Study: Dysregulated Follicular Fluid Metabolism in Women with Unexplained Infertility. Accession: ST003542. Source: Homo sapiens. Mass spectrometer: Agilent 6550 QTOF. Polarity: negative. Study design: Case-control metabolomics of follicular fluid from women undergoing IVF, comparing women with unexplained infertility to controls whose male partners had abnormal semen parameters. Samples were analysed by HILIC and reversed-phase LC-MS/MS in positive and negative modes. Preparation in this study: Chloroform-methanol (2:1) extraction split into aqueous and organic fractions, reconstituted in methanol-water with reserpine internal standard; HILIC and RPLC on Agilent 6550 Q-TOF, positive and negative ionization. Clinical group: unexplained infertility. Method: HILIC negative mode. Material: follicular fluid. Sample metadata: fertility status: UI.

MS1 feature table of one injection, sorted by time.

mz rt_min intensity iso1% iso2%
473.2770 2.48 7.9e3 29 -
465.2997 2.48 4.4e3 34 -
588.3223 2.48 2.5e3 - -
508.3351 2.56 4.1e4 26 5
347.2547 2.56 1.6e4 23 -
568.3554 2.56 1.4e4 30 7
788.9345 2.56 1.3e4 15 -
578.2952 2.56 9.4e3 36 -
580.3040 2.56 6.2e3 36 -
566.3396 2.56 4.1e3 35 -
602.2949 2.56 3.2e3 36 54
680.9503 2.56 3.1e3 - -
219.0474 2.56 2.4e3 - -
592.4593 2.56 2.2e3 - -
582.3117 2.56 2.1e3 - -
383.2312 2.56 1.9e3 - -
558.3267 2.63 7.5e4 25 29
506.3189 2.63 1.2e4 28 -
528.2972 2.63 5.7e3 34 -
323.2543 2.63 4.9e3 - -
616.2821 2.63 4.8e3 38 71
321.2371 2.63 4.7e3 - -
325.2707 2.63 1.8e3 - -
556.3080 2.72 2.3e4 29 -
517.3837 2.72 6.1e3 38 -
493.3829 2.72 4.6e3 38 -
297.2394 2.72 3.6e3 - -
271.2238 2.72 3.6e3 - -
299.2547 2.72 3.2e3 - -
293.2076 2.72 3.1e3 - -
153.0166 2.72 2.3e3 - -
612.2534 2.72 1.8e3 - -
540.3249 2.79 4.0e4 26 8
554.2958 2.79 2.3e4 29 -
255.2289 2.79 6.0e3 - -
564.3239 2.79 4.7e3 37 -
530.2970 2.88 2.1e5 23 30
480.3046 2.88 1.5e5 22 4
165.0163 2.88 3.4e4 9 -
504.3033 2.88 1.4e4 31 -
395.1844 2.88 3.8e3 - -
478.2880 2.88 2.5e3 - -
443.2757 2.88 2.5e3 - -
614.2601 2.88 2.1e3 - -
121.0270 2.96 2.9e4 10 -
588.2536 2.96 1.3e4 24 61
604.2272 2.96 2.7e3 - -
606.2249 2.96 2.0e3 - -
367.1538 3.05 1.8e4 21 -
339.1952 3.05 1.1e4 25 -
648.2092 3.05 2.6e3 - -
325.1799 3.14 2.2e4 21 7
112.9831 3.14 1.2e4 - -
738.9385 3.14 7.8e3 16 -
431.3114 3.14 4.7e3 33 -
452.2726 3.14 2.6e3 - -
311.1643 3.23 2.3e4 19 5
445.3270 3.23 1.9e4 30 -
467.3679 3.23 6.8e3 26 -
279.0346 3.23 6.2e3 - -
126.9018 3.23 5.2e3 - -
243.0575 3.23 3.4e3 - -
646.2127 3.23 2.7e3 - -
502.2646 3.23 2.6e3 - -
281.0317 3.23 2.4e3 - -
369.1689 3.32 1.7e4 21 -
297.1487 3.32 9.7e3 18 -
539.4248 3.32 9.3e3 38 12
567.4560 3.32 2.3e3 - -
519.3988 3.39 5.0e3 34 -
463.3366 3.39 3.8e3 39 -
465.3515 3.39 3.6e3 - -
599.5214 3.54 5.3e3 - -
391.2801 3.54 3.6e3 31 -
134.8626 3.54 3.2e3 - -
591.4559 3.61 4.8e3 - -
245.0447 3.61 4.6e3 - -
345.0844 3.73 7.6e3 - -
397.2016 3.73 5.5e3 29 -
571.4908 3.73 5.5e3 47 40
535.3935 3.73 2.1e3 - -
173.0424 3.78 5.5e3 - -
353.1402 3.78 4.4e3 - -
353.1960 3.78 2.4e3 - -
529.2445 3.83 4.4e3 - -
896.5750 3.83 2.1e3 56 52
600.5244 3.83 2.1e3 - -
276.0449 3.83 2.0e3 - -
688.9420 3.90 8.1e3 14 -
266.1472 3.90 2.5e3 - -
523.4287 3.90 2.1e3 - -
573.2696 3.90 2.1e3 - -
110.9731 3.94 7.3e3 - -
489.3523 3.94 3.9e3 - -
399.2153 3.94 2.5e3 - -
580.9602 3.94 1.9e3 - -
491.3678 4.01 4.8e3 37 -
248.9693 4.04 3.7e5 2 -
537.4096 4.04 1.1e4 34 -
903.5760 4.15 1.8e3 - -
